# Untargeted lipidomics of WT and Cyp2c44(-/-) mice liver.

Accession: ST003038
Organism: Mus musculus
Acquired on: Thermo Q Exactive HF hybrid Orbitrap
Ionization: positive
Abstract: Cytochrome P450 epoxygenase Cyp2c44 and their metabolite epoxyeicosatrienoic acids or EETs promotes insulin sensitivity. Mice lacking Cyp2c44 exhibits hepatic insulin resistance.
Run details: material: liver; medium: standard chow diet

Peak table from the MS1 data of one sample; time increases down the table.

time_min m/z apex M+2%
8.88 777.6479 1.3e6 -
8.88 834.6397 1.1e6 -
8.89 301.2160 9.9e6 -
8.89 526.5183 6.2e6 -
8.89 856.6440 4.4e6 17
8.89 1522.1122 4.0e6 48
8.89 648.5568 4.0e6 -
8.89 1233.0339 4.0e6 -
8.89 540.5344 3.9e6 -
8.89 806.6521 2.6e6 -
8.89 1496.0991 2.5e6 52
8.89 832.6651 2.5e6 17
8.89 617.5154 2.5e6 -
8.89 890.6632 1.9e6 -
8.89 1304.0777 1.8e6 -
8.89 835.6059 1.7e6 -
8.89 361.2734 1.7e6 -
8.89 1553.1308 1.5e6 -
8.89 1564.1234 1.4e6 -
8.89 600.4979 1.4e6 -
8.89 539.4458 1.1e6 -
8.89 287.2366 1.1e6 -
8.90 574.4828 1.1e7 -
8.90 698.5723 7.5e6 11
8.90 732.5554 6.3e6 -
8.90 672.5563 5.5e6 -
8.90 1162.9935 4.7e6 -
8.90 569.4929 4.7e6 -
8.90 872.6534 3.4e6 -
8.90 576.5349 3.2e6 -
8.90 552.5339 3.1e6 -
8.90 876.6469 1.7e6 -
8.90 1532.1564 1.5e6 -
8.90 1570.1735 1.4e6 -
8.90 209.6541 1.1e6 -
8.92 1183.0211 7.1e6 29
8.92 567.4767 5.8e6 -
8.92 1157.0038 4.0e6 -
8.92 1541.1661 3.3e6 42
8.92 1558.1759 2.6e6 -
